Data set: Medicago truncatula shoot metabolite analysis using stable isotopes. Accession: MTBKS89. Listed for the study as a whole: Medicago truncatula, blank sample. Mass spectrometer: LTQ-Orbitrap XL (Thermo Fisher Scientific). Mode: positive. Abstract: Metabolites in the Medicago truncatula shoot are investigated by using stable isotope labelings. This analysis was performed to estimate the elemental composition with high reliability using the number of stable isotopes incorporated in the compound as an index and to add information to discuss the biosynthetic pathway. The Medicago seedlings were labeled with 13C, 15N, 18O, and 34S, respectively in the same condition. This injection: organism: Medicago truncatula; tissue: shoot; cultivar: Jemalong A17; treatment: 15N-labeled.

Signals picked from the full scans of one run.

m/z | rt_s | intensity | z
337.155 | 1549 | 2.1e5 | -
207.060 | 1549 | 2.0e5 | -
153.128 | 1549 | 1.9e5 | -
439.197 | 1549 | 1.8e5 | -
491.211 | 1549 | 1.6e5 | -
469.229 | 1549 | 1.4e5 | -
216.065 | 1549 | 1.2e5 | -
401.181 | 1549 | 1.2e5 | -
441.174 | 1551 | 4.1e5 | -
191.143 | 1551 | 2.8e5 | 1
299.092 | 1551 | 2.2e5 | -
135.117 | 1551 | 2.1e5 | -
229.073 | 1551 | 2.1e5 | -
461.145 | 1551 | 1.8e5 | -
1219.587 | 1551 | 1.4e5 | -
459.223 | 1553 | 3.1e5 | -
631.349 | 1553 | 2.7e5 | 1
971.450 | 1553 | 2.1e5 | 1
649.359 | 1553 | 1.6e5 | 1
1127.490 | 1555 | 6.3e5 | 1
827.407 | 1555 | 4.9e5 | 1
476.250 | 1555 | 4.9e5 | 1
677.354 | 1555 | 4.5e5 | 1
417.130 | 1555 | 4.1e5 | -
418.127 | 1555 | 4.1e5 | -
592.744 | 1555 | 3.5e5 | 2
481.205 | 1555 | 1.9e5 | -
175.148 | 1555 | 1.7e5 | -
1150.565 | 1555 | 1.6e5 | 1
1124.482 | 1555 | 1.4e5 | 2
122.835 | 1555 | 1.3e5 | -
124.726 | 1555 | 1.2e5 | -
108.163 | 1555 | 1.2e5 | -
224.081 | 1557 | 6.2e5 | 2
454.265 | 1557 | 4.8e5 | 1
1149.534 | 1557 | 3.5e5 | -
519.114 | 1557 | 2.4e5 | -
317.124 | 1557 | 1.5e5 | -
517.099 | 1559 | 1.5e5 | -
1117.492 | 1562 | 1.2e5 | 2
651.375 | 1564 | 5.7e5 | -
1110.503 | 1564 | 5.2e5 | 2
1136.587 | 1564 | 4.4e5 | 1
106.610 | 1564 | 4.1e5 | -
121.393 | 1564 | 4.1e5 | -
681.386 | 1564 | 3.6e5 | 1
945.471 | 1564 | 3.3e5 | 1
573.204 | 1564 | 3.1e5 | 1
441.161 | 1564 | 2.6e5 | -
941.476 | 1564 | 2.6e5 | 1
279.108 | 1564 | 2.4e5 | 1
1092.031 | 1564 | 2.2e5 | 1
106.721 | 1564 | 2.0e5 | -
977.497 | 1564 | 1.5e5 | 1
605.370 | 1564 | 1.4e5 | 1
411.150 | 1564 | 1.3e5 | -
121.504 | 1564 | 1.2e5 | -
611.365 | 1566 | 3.2e5 | 1
123.173 | 1566 | 2.6e5 | -
123.285 | 1566 | 1.5e5 | -
479.213 | 1569 | 1.3e5 | -
469.229 | 1571 | 5.5e5 | 1
486.255 | 1571 | 4.0e5 | 1
677.354 | 1571 | 3.8e5 | 1
442.265 | 1571 | 3.3e5 | -
491.211 | 1571 | 2.4e5 | -
457.208 | 1571 | 2.3e5 | -
558.268 | 1571 | 1.6e5 | 2
649.359 | 1571 | 1.5e5 | 1
1115.532 | 1571 | 1.4e5 | 1
995.447 | 1574 | 4.7e5 | 1
506.210 | 1574 | 4.0e5 | 2
526.723 | 1574 | 3.1e5 | 2
827.407 | 1574 | 2.7e5 | 1
631.349 | 1574 | 2.2e5 | 1
624.230 | 1576 | 2.7e5 | 1
674.297 | 1576 | 2.4e5 | 2
607.203 | 1576 | 1.9e5 | -
606.349 | 1576 | 1.7e5 | -
305.248 | 1576 | 1.6e5 | -
445.169 | 1576 | 1.5e5 | -
440.213 | 1576 | 1.4e5 | -
683.285 | 1576 | 1.2e5 | -
1105.544 | 1578 | 3.7e5 | 1
651.260 | 1578 | 1.6e5 | -
359.149 | 1578 | 1.6e5 | -
647.272 | 1578 | 1.5e5 | -
975.518 | 1578 | 1.3e5 | -
499.220 | 1583 | 7.0e5 | 2
163.133 | 1583 | 6.9e5 | 1
106.610 | 1583 | 6.8e5 | -
651.375 | 1583 | 6.5e5 | 1
455.316 | 1583 | 5.7e5 | 1
519.734 | 1583 | 5.6e5 | 2
1043.439 | 1583 | 4.4e5 | 1
978.460 | 1583 | 4.2e5 | 2
441.161 | 1583 | 3.8e5 | 1
540.247 | 1583 | 3.6e5 | 2
106.721 | 1583 | 3.3e5 | -
1004.544 | 1583 | 2.4e5 | 1
